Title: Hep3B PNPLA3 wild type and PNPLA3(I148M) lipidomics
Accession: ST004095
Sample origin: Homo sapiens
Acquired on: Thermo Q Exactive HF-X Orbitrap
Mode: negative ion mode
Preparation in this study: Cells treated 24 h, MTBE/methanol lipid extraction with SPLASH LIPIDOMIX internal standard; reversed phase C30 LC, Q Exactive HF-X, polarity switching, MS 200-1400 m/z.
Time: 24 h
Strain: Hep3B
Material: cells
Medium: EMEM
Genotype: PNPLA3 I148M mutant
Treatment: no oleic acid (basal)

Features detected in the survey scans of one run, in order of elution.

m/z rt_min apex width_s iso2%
248.9450 14.07 3.4e4 11 -
673.4819 14.09 1.6e5 252 -
1159.7203 14.09 1.0e5 10 26
1044.8568 14.09 5.4e4 18 -
294.9516 14.09 4.9e4 28 -
238.9320 14.09 4.2e4 27 -
904.6189 14.09 4.1e4 5 -
218.8776 14.09 3.6e4 23 -
212.9105 14.10 1.1e5 26 -
924.5299 14.10 7.9e4 7 -
998.5339 14.10 7.8e4 7 -
988.6947 14.10 7.2e4 8 -
216.8793 14.10 5.9e4 28 -
1066.5221 14.10 4.5e4 7 -
878.5308 14.10 4.5e4 6 -
908.5586 14.10 4.5e4 6 -
714.5441 14.10 4.3e4 12 -
446.9057 14.10 4.1e4 39 -
766.5844 14.10 3.5e4 19 -
757.5593 14.12 2.2e5 8 -
930.5469 14.12 1.6e5 7 15
685.5896 14.12 1.6e5 15 14
753.5773 14.12 1.5e5 13 16
1126.7480 14.12 6.7e4 6 -
992.5173 14.12 5.0e4 6 -
498.1535 14.12 4.3e4 26 -
1128.4918 14.12 3.9e4 6 -
1060.5034 14.12 3.5e4 6 -
726.5457 14.13 1.2e5 10 -
719.5867 14.13 8.1e4 34 -
657.4751 14.13 5.3e4 40 -
1045.8609 14.13 3.7e4 29 -
762.6014 14.15 1.8e5 37 -
816.6127 14.15 1.0e5 22 -
662.5739 14.15 9.3e4 7 -
730.5650 14.15 6.2e4 5 -
202.9285 14.15 4.9e4 43 -
925.5325 14.15 4.7e4 7 -
733.6074 14.15 3.5e4 8 -
891.5971 14.16 3.1e5 7 18
859.5842 14.16 1.5e5 17 35
853.5793 14.16 3.6e4 19 -
1232.7497 14.16 3.5e4 5 -
1465.8374 14.18 6.2e4 6 -
1040.5055 14.18 5.7e4 6 -
882.5425 14.18 5.0e4 9 -
772.5697 14.18 4.6e4 5 -
852.5212 14.18 4.1e4 9 -
762.3849 14.18 3.5e4 4 -
865.5809 14.19 2.3e5 6 -
904.5309 14.19 2.0e5 8 -
972.5186 14.19 1.2e5 6 -
898.5142 14.19 1.1e5 6 -
1351.8456 14.19 8.2e4 6 30
966.5008 14.19 7.3e4 8 -
204.9400 14.19 4.7e4 36 -
1034.4878 14.19 4.5e4 7 -
648.4696 14.19 4.0e4 52 -
768.1611 14.19 3.9e4 5 -
1102.4756 14.19 3.7e4 5 -
202.9392 14.19 3.5e4 24 -
1108.4938 14.19 3.4e4 5 -
1164.7627 14.21 2.9e5 7 32
299.9190 14.21 1.7e5 40 -
1024.6608 14.21 6.1e4 5 -
629.4435 14.21 5.1e4 41 -
210.9688 14.21 3.6e4 27 -
840.6142 14.23 1.8e5 17 -
897.6329 14.24 1.2e5 12 -
626.5283 14.24 6.6e4 6 -
827.6449 14.24 5.2e4 6 -
932.6393 14.24 5.0e4 12 -
372.9016 14.24 3.5e4 41 -
1196.7890 14.25 1.4e5 6 30
934.6544 14.25 8.8e4 17 -
847.6068 14.25 7.9e4 9 -
769.6237 14.25 5.6e4 10 -
653.5485 14.25 5.2e4 5 -
234.9292 14.25 3.9e4 48 -
590.5518 14.25 3.4e4 6 -
841.6171 14.27 9.6e4 12 -
1367.8414 14.27 9.6e4 6 -
939.6050 14.29 9.5e4 9 -
898.6366 14.29 7.5e4 11 -
214.5026 14.29 6.3e4 5 -
1007.5909 14.29 5.3e4 6 -
676.5560 14.30 4.0e4 5 -
871.6172 14.32 3.1e5 13 15
743.6052 14.32 2.0e5 16 -
207.0884 14.33 7.2e4 33 -
886.5602 14.33 5.6e4 6 -
555.4982 14.33 5.4e4 20 -
934.5845 14.33 4.6e4 7 -
965.6430 14.35 2.4e5 7 24
956.5625 14.35 8.6e4 6 -
1037.5748 14.35 6.4e4 8 -
866.6299 14.35 6.0e4 11 -
786.5274 14.36 9.9e4 12 -
537.5253 14.36 6.7e4 21 -
482.3358 14.36 6.0e4 16 -
549.2977 14.36 5.5e4 20 -
754.6203 14.36 5.4e4 5 -
833.0489 14.36 5.0e4 6 -
1010.5561 14.36 4.9e4 10 -
995.6010 14.36 4.9e4 5 -
528.4701 14.36 4.2e4 21 -
906.6229 14.38 1.2e5 10 -
942.5676 14.38 1.2e5 10 -
1185.7348 14.38 1.0e5 9 -
203.0597 14.38 8.8e4 226 -
699.4969 14.38 6.0e4 40 -
688.5899 14.38 5.7e4 6 -
829.5933 14.38 4.1e4 6 -
906.5463 14.39 1.3e5 7 -
936.5509 14.39 9.3e4 11 -
903.6044 14.39 5.3e4 8 -
920.5713 14.39 5.2e4 8 -
297.1620 14.39 5.0e4 10 -
795.6368 14.41 2.0e5 24 29
474.2859 14.41 5.5e4 8 -
1138.7464 14.42 1.5e5 8 -
888.6241 14.42 9.8e4 7 -
988.5789 14.42 5.5e4 7 -
923.6473 14.43 2.4e5 18 -
994.5980 14.43 9.6e4 15 -
674.4854 14.43 8.4e4 17 -
1186.7391 14.43 6.3e4 11 -
900.5381 14.43 5.7e4 8 -
1558.1772 14.45 1.7e5 6 36
1556.2197 14.45 8.5e4 6 -
807.5599 14.45 7.6e4 7 -
926.5247 14.45 7.0e4 12 -
455.4103 14.45 6.5e4 19 -
211.0973 14.45 6.2e4 10 -
214.5017 14.46 1.9e5 7 -
828.5168 14.46 1.6e5 7 -
942.4997 14.46 1.5e5 9 -
1600.1495 14.46 1.3e5 8 -
1512.0978 14.46 1.3e5 5 -
1516.1278 14.46 8.4e4 5 -
1646.2324 14.46 7.9e4 8 -
1506.1484 14.48 1.9e5 8 38
744.1786 14.48 1.5e5 10 -
744.9146 14.48 1.2e5 10 -
612.5594 14.48 9.3e4 6 -
302.8300 14.48 9.1e4 13 -
949.5213 14.48 8.3e4 11 -
208.1519 14.48 7.5e4 13 -
1170.7731 14.48 7.0e4 6 -
1668.1398 14.48 5.7e4 5 -
858.5444 14.49 2.3e5 8 -
214.4971 14.49 1.8e5 10 -
750.5101 14.49 1.4e5 8 -
738.6714 14.49 1.3e5 9 -
1594.1981 14.49 9.4e4 16 -
839.6565 14.49 8.1e4 15 -
833.0593 14.49 7.8e4 8 -
739.6625 14.49 7.8e4 5 -
397.3688 14.49 7.7e4 11 -
850.6010 14.49 5.8e4 21 -
962.5657 14.51 2.2e5 25 -
852.6582 14.51 1.5e5 9 -
1096.8561 14.51 1.3e5 28 -
1513.1008 14.51 1.3e5 7 -
481.3322 14.51 1.2e5 23 -
511.4734 14.51 7.9e4 27 -
714.5439 14.51 7.9e4 9 -
1010.4888 14.51 7.2e4 11 -
855.6094 14.51 7.1e4 11 -
297.1622 14.51 7.0e4 10 -
1620.2133 14.52 1.8e5 16 44
917.6141 14.52 1.4e5 9 -
948.5176 14.52 1.3e5 12 -
916.5697 14.52 9.8e4 22 -
947.5896 14.52 9.5e4 20 -
680.5467 14.52 9.5e4 4 -
832.1607 14.52 8.7e4 14 -
943.5045 14.52 7.4e4 13 -
872.6206 14.52 7.2e4 7 -
208.1572 14.52 6.7e4 20 -
825.5836 14.52 5.4e4 8 -
208.4029 14.52 3.8e4 15 -
1449.8452 14.54 1.3e5 7 -
1335.8538 14.54 1.1e5 8 -
679.5521 14.54 8.2e4 21 -
815.6049 14.55 2.5e5 21 -
694.5999 14.55 1.2e5 6 -
889.5776 14.55 6.3e4 6 -
280.9830 14.55 5.5e4 26 -
1185.7381 14.55 5.3e4 11 -
969.5861 14.57 1.8e5 16 -
849.5983 14.57 1.0e5 24 -
946.5867 14.57 9.9e4 18 -
833.0364 14.57 7.7e4 9 -
824.5813 14.57 7.6e4 8 -
825.6468 14.57 7.1e4 20 -
984.5567 14.57 6.0e4 9 -
1097.8611 14.57 5.6e4 18 -
582.5298 14.57 5.5e4 21 -
928.6172 14.57 5.0e4 12 -
917.5743 14.57 4.7e4 13 -
872.5652 14.57 4.4e4 49 -
1099.5443 14.57 4.2e4 16 -
829.5783 14.57 3.8e4 17 -
1148.7680 14.58 1.7e5 6 -
1262.7597 14.58 1.2e5 6 -
206.9723 14.58 1.1e5 194 -
1030.5531 14.58 1.1e5 26 -
963.5695 14.58 1.1e5 23 -
779.5661 14.58 6.8e4 16 -
918.6438 14.58 4.8e4 14 -
846.6006 14.60 1.3e5 10 27
1104.5573 14.60 6.3e4 23 -
836.5433 14.60 3.6e4 25 -
1036.5693 14.61 1.7e5 15 -
767.5438 14.61 5.5e4 20 -
626.5481 14.61 5.2e4 13 -
943.5709 14.61 4.6e4 12 -
925.6528 14.61 4.1e4 6 -
688.5892 14.63 1.1e5 8 -
1031.5570 14.63 6.2e4 12 -
733.5588 14.63 5.6e4 10 -
742.5398 14.63 4.1e4 24 -
1166.5260 14.63 4.1e4 15 -
244.9852 14.64 1.3e5 456 -
756.5768 14.64 8.3e4 6 -
1098.5407 14.64 7.1e4 17 -
356.1441 14.64 3.6e4 5 -
840.5723 14.66 6.3e4 11 -
991.6343 14.66 4.2e4 5 -
966.6225 14.66 4.0e4 14 -
267.0099 14.66 3.7e4 22 -
1052.5446 14.66 3.6e4 8 -
1453.8948 14.66 3.4e4 6 -
764.5600 14.67 2.0e5 7 -
776.5455 14.67 1.4e5 73 -
732.5555 14.67 9.1e4 9 -
970.5891 14.67 6.4e4 18 -
752.5613 14.67 5.1e4 7 -
884.5637 14.67 4.9e4 16 -
671.4644 14.67 4.0e4 37 -
800.6128 14.67 3.5e4 28 -
769.6211 14.69 1.3e5 16 -
852.6581 14.70 5.2e4 6 -
650.5729 14.70 4.6e4 5 -
811.5349 14.70 4.6e4 22 -
1075.8840 14.70 3.9e4 12 -
1582.1786 14.70 3.7e4 7 -
826.6409 14.71 2.9e5 7 17
897.6323 14.71 2.5e5 15 17
1164.7637 14.71 1.7e5 6 29
930.5458 14.71 1.5e5 7 -
778.6371 14.71 1.0e5 44 -
924.5290 14.71 8.3e4 4 -
723.4978 14.71 6.1e4 97 -
965.6197 14.71 5.7e4 15 -
482.3358 14.71 3.9e4 11 -
595.3255 14.71 3.7e4 26 -
799.6093 14.73 1.4e5 45 -
736.5733 14.73 1.1e5 6 26
811.5823 14.73 9.2e4 35 -
1397.8518 14.73 9.0e4 7 49
894.6290 14.73 7.3e4 4 -
668.5842 14.73 6.4e4 7 -
998.5331 14.73 4.4e4 7 -
959.6030 14.73 4.1e4 13 -
934.6556 14.73 3.8e4 18 -
333.0953 14.73 3.5e4 29 -
1423.8286 14.74 2.3e5 7 37
1309.8347 14.74 1.0e5 9 48
1321.3274 14.74 4.1e4 6 -
943.6260 14.74 4.1e4 9 -
457.3888 14.74 3.5e4 4 -
810.5293 14.76 6.9e4 48 -
1508.9191 14.76 5.6e4 7 -
829.6105 14.76 5.5e4 9 -
1345.8138 14.76 3.8e4 6 -
1491.8160 14.76 3.6e4 5 -
692.5453 14.77 1.3e5 9 -
647.4662 14.77 1.1e5 120 -
1032.7215 14.77 1.0e5 8 27
1322.3282 14.77 5.7e4 8 89
749.6040 14.77 4.7e4 10 -
886.6442 14.77 4.0e4 21 -
884.6374 14.79 2.4e5 31 -
1168.7575 14.79 1.6e5 7 -
1390.3159 14.79 4.7e4 7 85
223.0281 14.79 4.0e4 6 -
624.5578 14.81 1.5e5 10 -
300.0965 14.81 1.1e5 32 -
1135.7206 14.81 4.4e4 14 -
834.5276 14.81 4.0e4 11 -
275.0763 14.81 4.0e4 22 -
680.5455 14.82 7.9e4 7 -
612.5574 14.82 7.4e4 7 -
629.4435 14.82 4.6e4 27 -
645.4498 14.83 4.9e4 68 -
950.6108 14.83 3.6e4 19 -
885.6407 14.87 1.2e5 61 -
314.1123 14.87 3.8e4 29 -
212.9645 14.90 3.5e4 22 -
869.6094 14.90 3.5e4 17 -
1219.8030 14.91 5.7e4 7 -
778.5736 14.93 1.2e5 6 -
829.5976 14.93 5.9e4 13 -
1173.8021 14.93 3.6e4 6 -
1095.8533 14.94 1.6e5 43 -
1314.7530 14.94 1.3e5 6 38
676.5887 14.94 1.2e5 6 -
1170.7530 14.94 6.0e4 8 -
224.8799 14.94 5.0e4 24 -
1214.7990 14.94 4.9e4 6 -
1262.7382 14.94 4.6e4 6 -
658.4779 14.94 3.7e4 26 -
866.5913 14.96 2.8e5 13 -
1132.7707 14.96 1.8e5 7 30
875.6865 14.96 8.6e4 15 -
216.8793 14.96 6.8e4 27 -
752.5607 14.96 5.5e4 8 -
699.4963 14.96 5.2e4 38 -
1382.7394 14.96 3.8e4 6 -
210.9688 14.96 3.6e4 27 -
820.6102 14.99 1.5e5 16 -
222.8779 14.99 1.2e5 23 -
242.9944 14.99 3.8e4 36 -
220.8772 15.00 7.3e4 32 -
906.5463 15.00 6.6e4 21 -
230.9314 15.00 4.5e4 17 -
974.5337 15.00 3.4e4 25 -
805.6438 15.02 2.2e5 14 -
840.6586 15.02 1.3e5 6 -
872.6835 15.02 1.1e5 6 -
892.6071 15.02 1.0e5 12 21
782.5713 15.02 8.0e4 7 -
1006.7060 15.02 6.1e4 7 -
861.5918 15.02 4.0e4 30 -
900.5346 15.02 3.7e4 16 -
1161.7353 15.04 1.3e5 12 22
219.8783 15.04 7.3e4 25 -
1482.9051 15.05 2.2e5 6 44
778.5608 15.05 8.8e4 21 -
912.6514 15.05 6.4e4 16 -
221.8786 15.05 4.8e4 26 -
834.5302 15.05 4.4e4 30 -
979.6360 15.06 4.2e4 20 -
1449.8446 15.08 9.0e4 7 40
783.6386 15.08 5.4e4 13 -
1335.8529 15.08 4.6e4 6 -
911.6489 15.10 1.4e5 19 -
870.5636 15.10 6.5e4 7 -
751.5163 15.10 5.2e4 15 -
725.5021 15.10 4.5e4 10 -
726.5047 15.10 3.5e4 6 -
650.5738 15.11 5.3e4 8 -
1194.7741 15.13 2.5e5 7 38
1262.7629 15.13 4.7e4 5 -
311.2228 15.13 4.2e4 11 -
440.8888 15.13 3.5e4 28 -
657.5126 15.14 1.4e5 5 -
1279.8251 15.14 1.1e5 6 29
236.1053 15.14 9.6e4 10 -
221.1545 15.14 7.3e4 14 -
271.2280 15.14 4.5e4 21 -
1193.7890 15.14 4.3e4 6 -
474.2861 15.14 4.1e4 15 -
215.1286 15.14 4.0e4 16 -
212.8814 15.14 3.5e4 13 -
257.1759 15.14 3.4e4 14 -
784.5871 15.16 2.3e5 11 15
613.5052 15.16 2.0e5 5 -
481.3325 15.16 1.7e5 11 -
527.4669 15.16 1.6e5 14 -
1288.7366 15.16 1.5e5 6 26
520.9102 15.16 1.2e5 13 -
496.4821 15.16 8.4e4 11 -
294.9511 15.16 8.3e4 47 -
362.9417 15.16 5.7e4 10 -
1282.7210 15.16 4.5e4 5 -
682.5308 15.16 4.3e4 7 -
283.2645 15.16 4.1e4 6 -
513.4515 15.16 4.1e4 11 -
745.5621 15.16 4.0e4 9 -
283.1917 15.16 3.8e4 12 -
629.4917 15.16 3.6e4 6 -
1106.7555 15.17 2.4e5 6 31
453.4314 15.17 2.3e5 142 -
232.9864 15.17 2.0e5 42 -
665.5369 15.17 1.9e5 5 -
499.4356 15.17 1.5e5 11 -
1142.7350 15.17 1.3e5 6 44
482.4661 15.17 1.3e5 9 -
452.9228 15.17 1.0e5 16 -
446.9058 15.17 8.9e4 11 -
555.4987 15.17 8.8e4 16 -
395.3895 15.17 8.4e4 5 -
277.1446 15.17 8.0e4 7 -
514.8934 15.17 7.6e4 10 -
1356.7233 15.17 6.5e4 6 -
583.5307 15.17 6.5e4 13 -
214.4964 15.17 5.6e4 16 -
